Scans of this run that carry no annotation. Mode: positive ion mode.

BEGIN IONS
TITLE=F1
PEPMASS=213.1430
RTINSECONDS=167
115.080 192
128.114 183
132.955 236
135.118 201
135.982 257
137.091 236
138.052 183
140.070 214
140.144 999
150.058 231
150.952 209
154.122 253
157.094 249
163.149 284
168.139 724
169.183 188
170.979 188
171.109 188
171.992 192
172.089 196
176.076 253
181.071 209
183.058 205
183.100 209
185.166 977
186.162 284
190.000 192
194.125 209
195.130 183
197.116 192
202.103 214
209.112 188
211.113 205
END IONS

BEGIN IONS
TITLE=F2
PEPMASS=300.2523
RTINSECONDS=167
102.999 399
118.094 280
130.066 317
142.086 358
162.972 555
175.029 251
184.963 247
219.098 300
220.103 358
221.109 317
222.081 333
222.110 889
223.011 292
223.107 420
226.088 391
239.009 292
239.238 481
240.990 798
242.972 251
257.247 999
258.108 251
258.247 485
261.105 247
263.072 247
265.152 292
267.184 267
270.161 259
277.052 346
283.177 473
284.196 411
291.122 267
298.132 407
298.214 374
298.239 276
298.278 280
298.310 341
END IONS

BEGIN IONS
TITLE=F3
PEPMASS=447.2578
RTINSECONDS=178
107.965 300
109.063 317
123.081 504
134.068 309
165.114 349
174.059 471
177.125 349
183.112 390
230.079 374
247.136 349
250.034 317
256.057 358
261.057 333
263.128 455
269.148 349
274.215 341
285.090 333
309.160 317
330.209 325
332.153 309
368.217 325
371.182 333
371.212 333
372.072 390
377.232 349
383.167 333
389.082 414
390.079 317
399.082 317
405.911 341
409.257 333
411.167 309
428.223 349
444.196 593
444.242 999
445.260 341
END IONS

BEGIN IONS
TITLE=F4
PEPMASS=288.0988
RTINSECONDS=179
77.888 67
91.053 70
105.065 64
114.051 70
120.017 64
121.061 68
129.070 67
136.040 70
154.124 75
155.059 67
158.118 74
172.076 68
181.095 63
182.012 64
189.132 75
197.082 75
200.074 74
204.104 527
205.111 119
206.101 74
206.156 74
209.097 63
210.094 191
212.065 101
212.900 75
220.931 79
231.067 64
242.122 134
246.052 67
249.157 82
255.096 67
270.111 999
271.114 207
272.114 113
273.215 109
286.230 67
END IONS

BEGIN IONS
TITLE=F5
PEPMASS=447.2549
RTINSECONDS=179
117.067 437
121.063 468
136.063 572
137.074 583
178.088 437
191.104 468
193.023 520
212.891 468
214.118 479
221.067 458
225.154 427
226.915 458
231.140 447
232.112 479
233.061 458
241.158 520
254.074 427
257.117 541
265.116 489
289.772 447
292.348 479
297.182 427
301.933 437
307.183 458
341.257 468
343.053 489
349.164 427
351.033 447
369.249 489
372.970 458
377.081 468
386.195 458
404.153 447
405.318 468
408.151 468
445.250 999
END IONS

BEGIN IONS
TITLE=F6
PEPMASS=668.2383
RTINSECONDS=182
107.084 165
219.125 178
242.099 292
295.122 193
321.152 219
325.144 472
334.173 162
336.167 162
339.152 856
340.157 403
357.166 174
378.168 292
379.168 269
383.229 165
384.230 162
385.214 168
398.164 162
422.186 999
423.196 336
424.194 285
471.259 181
516.240 212
549.287 206
551.304 168
553.226 181
576.251 181
585.257 460
587.252 393
588.258 292
615.281 184
632.313 910
633.322 352
635.332 165
654.332 216
664.647 168
665.304 254
END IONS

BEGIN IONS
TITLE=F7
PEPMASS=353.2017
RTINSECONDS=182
121.061 280
123.083 273
128.107 295
135.085 460
154.126 316
162.058 273
163.113 280
164.032 323
165.162 417
174.138 273
182.084 489
183.103 280
205.126 359
207.142 302
233.131 359
249.100 323
251.133 338
257.191 302
266.105 309
271.159 280
275.937 302
293.901 381
295.021 273
301.097 345
301.132 302
306.214 302
308.296 331
311.115 273
315.177 273
317.219 287
319.192 302
321.218 316
336.259 999
337.237 280
351.212 827
351.282 338
END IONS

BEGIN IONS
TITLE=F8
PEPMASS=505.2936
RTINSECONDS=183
101.060 541
106.075 530
159.096 530
171.116 770
173.126 541
179.098 602
209.166 541
212.990 578
217.025 541
219.069 553
227.038 602
234.199 638
253.060 590
253.089 770
272.104 614
279.182 541
281.132 650
296.883 650
306.075 602
315.164 590
367.744 662
369.152 626
423.117 650
424.256 602
427.137 566
429.666 530
439.224 614
440.184 530
460.171 782
460.921 541
464.743 553
484.279 795
490.234 553
502.264 566
502.365 590
503.309 999
END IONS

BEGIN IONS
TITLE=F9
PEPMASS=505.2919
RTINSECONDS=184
114.092 512
133.109 585
157.059 536
197.024 597
199.118 512
217.074 621
249.151 548
251.124 512
265.107 536
267.145 756
285.208 548
286.123 597
287.201 524
292.971 536
299.112 524
300.087 658
347.089 536
363.722 621
369.157 560
424.235 536
425.970 634
448.340 646
450.301 731
460.289 621
462.169 621
465.679 634
466.357 536
468.237 585
471.242 999
475.289 609
491.266 621
502.259 536
503.188 670
503.256 682
503.312 890
503.583 609
END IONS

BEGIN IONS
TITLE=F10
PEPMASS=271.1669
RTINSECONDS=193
118.038 706
140.105 999
144.096 440
153.133 599
157.087 573
166.059 533
183.070 493
193.123 573
216.832 493
219.070 786
219.090 559
230.230 546
247.086 612
248.124 559
257.093 773
269.132 519
END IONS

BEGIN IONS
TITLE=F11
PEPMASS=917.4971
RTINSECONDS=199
97.066 191
130.085 136
168.108 140
179.120 140
211.129 156
244.132 198
245.144 201
267.168 140
271.161 260
273.116 159
281.191 243
285.189 269
288.047 152
289.167 143
385.242 224
435.201 152
442.254 428
442.332 159
443.251 289
443.282 140
446.261 143
469.314 146
539.162 152
568.981 188
569.354 999
570.354 344
620.248 143
629.269 146
677.967 165
739.458 263
763.457 169
785.136 140
824.884 159
883.718 146
900.547 260
915.534 143
END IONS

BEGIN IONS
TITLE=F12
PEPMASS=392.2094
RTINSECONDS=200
149.026 999
160.986 218
166.090 436
167.033 199
187.042 286
189.080 223
198.137 242
198.159 257
207.094 228
221.148 213
223.134 199
235.159 208
238.736 296
242.092 286
245.160 242
251.209 218
268.076 199
271.097 252
273.129 204
276.993 242
278.100 970
279.107 208
293.210 199
306.139 267
308.220 238
311.062 223
327.237 204
331.693 257
347.226 271
348.195 286
356.185 247
357.203 252
378.226 208
389.251 509
390.263 548
390.323 199
END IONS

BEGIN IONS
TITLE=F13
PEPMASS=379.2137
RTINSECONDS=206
116.107 293
133.103 270
138.975 270
146.061 230
148.120 224
161.132 224
174.104 270
180.146 264
196.929 230
198.930 258
214.844 235
215.112 241
222.072 230
225.172 247
230.964 253
248.906 321
252.131 356
263.173 264
275.056 253
281.187 253
286.138 299
299.195 241
317.194 230
318.123 287
319.093 241
320.213 270
321.179 235
341.919 333
342.159 235
362.161 299
363.176 356
364.240 281
376.210 511
376.246 780
377.209 712
377.253 999
END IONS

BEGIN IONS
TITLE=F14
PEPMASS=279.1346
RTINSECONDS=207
112.985 265
137.063 231
144.099 305
167.057 248
179.104 231
193.084 226
195.914 226
203.109 310
209.103 231
221.156 333
232.181 231
235.168 310
237.983 277
239.151 254
241.000 226
247.236 226
252.064 282
256.095 248
258.073 254
258.095 288
260.122 248
263.161 677
266.115 333
275.132 231
277.060 237
277.174 423
277.193 999
END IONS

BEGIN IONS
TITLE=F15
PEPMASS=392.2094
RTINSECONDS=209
101.002 232
105.067 238
107.965 220
123.037 262
149.026 999
150.036 232
167.036 809
167.078 232
206.997 220
210.977 214
222.106 511
233.159 309
249.123 274
265.950 268
269.126 244
302.072 268
306.145 279
307.183 291
308.158 214
314.169 440
316.231 238
323.189 285
331.189 244
334.274 256
335.851 238
351.089 220
355.097 375
356.180 256
358.200 220
368.000 285
369.876 226
372.229 303
389.248 274
390.111 238
390.263 981
390.304 238
END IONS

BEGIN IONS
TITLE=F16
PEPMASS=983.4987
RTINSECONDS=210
172.099 455
184.098 455
232.100 491
287.963 437
293.169 384
298.215 446
301.118 401
345.039 410
408.232 437
438.191 419
470.304 446
511.126 437
596.336 437
597.357 401
608.390 446
615.289 384
634.401 473
662.358 401
683.388 375
700.748 517
775.068 401
863.807 437
897.535 999
897.637 419
899.181 392
925.536 535
939.540 482
942.905 437
945.601 384
962.198 375
966.578 767
967.531 392
979.524 919
979.576 401
980.546 838
981.550 616
END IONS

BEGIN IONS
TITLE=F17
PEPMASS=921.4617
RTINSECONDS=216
165.124 431
226.939 379
261.192 473
272.160 389
281.190 568
293.148 400
296.990 400
301.184 400
317.106 473
321.122 410
371.857 442
373.170 379
376.155 484
406.264 452
439.032 536
448.791 463
453.948 420
487.951 505
491.151 547
502.124 515
560.881 431
565.307 999
601.270 463
651.375 389
677.974 410
695.995 389
701.027 431
740.450 389
789.996 652
829.857 452
833.782 389
846.312 473
859.852 442
881.490 420
883.530 431
901.575 452
END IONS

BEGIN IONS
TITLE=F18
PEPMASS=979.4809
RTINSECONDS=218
168.103 999
229.130 867
244.133 716
281.181 716
327.150 678
470.306 810
536.123 773
548.255 659
553.349 905
584.380 773
590.325 678
605.366 773
608.120 754
651.406 754
654.334 773
691.400 980
694.291 697
704.166 678
714.514 999
745.252 943
764.405 867
810.804 659
811.064 678
899.564 848
901.313 773
923.581 471
924.549 773
925.521 622
926.523 659
928.434 716
939.390 773
939.560 754
941.562 867
977.110 792
977.560 528
END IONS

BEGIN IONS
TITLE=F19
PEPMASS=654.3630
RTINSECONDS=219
166.084 738
169.137 335
229.091 323
239.130 329
264.929 279
265.172 248
300.081 260
314.148 279
351.429 298
381.810 248
382.265 254
395.201 285
401.025 285
415.447 248
428.208 304
431.078 298
434.899 248
455.302 372
494.960 298
497.313 273
508.361 999
508.489 254
509.366 688
510.740 304
515.984 260
518.965 267
522.842 279
537.201 248
560.302 267
575.216 248
579.222 273
591.391 267
597.112 254
603.992 335
651.379 887
652.397 540
END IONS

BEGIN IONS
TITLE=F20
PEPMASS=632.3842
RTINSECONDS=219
135.123 81
144.100 262
179.195 69
223.146 70
233.240 91
240.171 73
271.242 80
307.268 109
352.836 73
374.217 85
376.334 96
377.148 77
415.192 72
432.342 318
433.354 174
450.359 168
451.362 93
466.101 70
468.366 214
469.374 97
476.345 67
478.244 67
483.326 102
486.174 96
486.379 999
486.712 67
487.382 211
488.506 142
491.038 69
509.356 72
521.628 67
532.201 72
534.884 69
572.866 77
595.102 118
597.093 131
END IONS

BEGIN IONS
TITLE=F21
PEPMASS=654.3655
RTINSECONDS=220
166.083 134
222.113 159
226.950 95
249.160 114
254.153 89
303.148 102
309.240 161
333.198 125
334.234 89
373.312 96
382.957 109
384.266 75
448.972 77
455.299 318
456.293 196
490.353 89
497.499 114
505.841 80
508.358 999
509.363 189
510.336 84
510.368 132
513.562 73
520.688 86
528.156 77
534.299 75
536.283 82
556.090 75
565.253 80
566.654 80
588.809 93
626.249 104
650.375 89
651.391 79
651.916 75
652.407 93
END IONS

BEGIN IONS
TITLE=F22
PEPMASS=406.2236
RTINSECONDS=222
120.985 191
135.004 215
144.099 186
158.973 201
166.077 401
176.020 205
176.065 182
180.058 186
185.163 186
222.111 234
235.149 196
250.119 215
267.151 196
280.190 186
283.155 244
287.066 287
288.929 210
306.133 999
308.241 186
310.662 201
326.168 292
331.229 248
335.683 205
336.891 268
344.706 220
349.153 263
350.264 253
354.665 205
354.703 201
360.002 196
360.221 220
362.202 234
362.661 186
363.669 210
389.133 196
389.164 210
END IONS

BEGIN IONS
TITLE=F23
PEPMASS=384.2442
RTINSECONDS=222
98.096 56
107.090 76
126.097 56
135.122 64
137.128 57
142.087 365
144.053 52
144.102 229
144.132 50
145.106 56
147.018 51
167.144 138
178.782 50
201.136 47
205.161 67
206.164 46
207.082 50
227.122 53
253.142 59
256.114 48
263.151 65
266.147 50
290.965 53
292.230 127
313.101 47
320.242 67
343.123 69
348.247 157
349.255 47
350.228 53
352.249 99
365.409 47
366.264 999
367.266 340
369.038 50
381.265 67
END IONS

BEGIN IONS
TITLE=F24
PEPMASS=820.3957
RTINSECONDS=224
167.091 61
179.103 40
205.126 43
306.152 41
327.920 50
344.924 54
349.175 43
374.166 36
378.167 39
404.241 35
406.256 183
407.261 129
409.172 47
410.296 38
422.233 40
430.024 35
434.287 95
435.292 42
437.000 45
437.196 999
438.199 308
444.489 35
450.281 81
451.263 61
453.163 45
454.168 38
455.177 41
457.238 41
508.860 39
519.294 35
568.729 54
644.921 38
654.414 57
656.415 38
779.265 40
817.523 48
END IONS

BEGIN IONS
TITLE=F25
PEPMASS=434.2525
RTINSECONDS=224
119.085 999
133.097 437
135.081 549
144.101 649
166.087 599
171.114 562
182.125 562
205.910 437
212.126 687
219.214 487
226.957 699
244.979 462
247.167 462
267.265 487
274.066 437
276.175 587
281.135 737
294.133 562
296.112 574
302.175 562
347.664 537
352.193 599
369.160 587
374.259 425
387.893 562
415.222 437
416.219 500
430.193 450
432.234 549
END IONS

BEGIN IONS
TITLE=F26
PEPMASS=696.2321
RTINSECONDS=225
123.041 505
166.086 620
174.096 471
174.995 494
181.106 643
189.074 528
222.106 792
242.091 505
277.121 597
278.099 505
310.970 540
311.139 471
353.130 551
362.152 620
373.250 678
406.253 666
408.142 505
422.186 540
437.191 815
444.832 505
449.185 689
450.179 471
504.783 494
527.243 540
537.235 471
540.211 999
543.168 574
543.321 574
570.271 494
581.216 655
599.219 999
615.425 574
660.311 885
678.274 953
679.278 517
680.276 747
END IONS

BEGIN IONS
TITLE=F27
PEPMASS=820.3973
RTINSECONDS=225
166.076 30
216.190 31
216.913 28
234.146 31
272.950 39
323.120 39
323.235 32
355.212 34
369.064 30
382.189 30
386.124 31
390.255 30
405.265 33
406.254 267
407.259 121
407.342 29
434.278 35
437.193 999
438.196 363
438.277 39
438.485 32
438.885 28
439.195 57
450.280 63
451.220 30
451.277 34
453.183 28
457.199 28
612.378 32
623.253 38
654.408 45
695.599 31
704.173 39
751.851 31
755.040 31
818.392 29
END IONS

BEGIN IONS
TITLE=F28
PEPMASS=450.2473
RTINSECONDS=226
144.102 269
149.130 141
172.054 123
207.173 159
228.127 147
232.077 129
240.108 126
248.293 123
265.131 233
266.214 132
277.873 126
284.086 123
291.701 120
291.970 123
293.079 120
294.098 120
299.197 141
304.680 150
314.933 126
335.694 227
336.190 173
337.156 156
351.259 132
352.136 117
362.235 233
367.281 147
368.277 281
387.268 129
390.259 999
391.264 350
393.239 126
403.320 132
411.149 167
411.734 126
424.881 173
448.292 135
END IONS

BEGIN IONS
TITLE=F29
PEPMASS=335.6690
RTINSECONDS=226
96.992 321
119.083 455
135.122 365
142.090 343
145.101 313
165.093 313
165.164 365
175.147 306
177.074 321
182.121 358
186.049 544
199.067 313
199.854 432
209.093 350
210.048 335
222.050 335
235.152 403
236.144 417
245.168 425
247.153 440
257.093 417
258.730 417
262.730 417
263.170 306
264.778 365
272.175 999
288.077 306
289.192 358
290.179 313
292.238 373
END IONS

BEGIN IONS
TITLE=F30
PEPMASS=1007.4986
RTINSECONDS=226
189.093 547
204.098 421
221.993 389
244.997 526
338.212 515
383.247 536
406.253 999
440.933 494
494.307 421
581.384 441
588.206 473
597.760 410
612.393 610
617.365 557
631.189 505
654.429 620
655.435 431
727.148 410
753.456 399
758.290 463
828.341 452
833.285 421
848.625 421
866.002 547
873.551 399
879.243 557
897.543 568
899.487 399
926.211 431
951.583 399
965.568 536
966.563 652
979.575 452
987.570 547
987.631 473
994.276 452
END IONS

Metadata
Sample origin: Cyanobacteria
Instrument: maXis
Preparation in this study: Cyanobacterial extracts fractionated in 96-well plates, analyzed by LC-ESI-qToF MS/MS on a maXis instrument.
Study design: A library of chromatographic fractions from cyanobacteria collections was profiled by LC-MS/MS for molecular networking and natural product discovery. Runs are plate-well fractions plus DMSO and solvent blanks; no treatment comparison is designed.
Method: LC-ESI-qToF MS/MS, maXis
Data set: Cyanobacteria
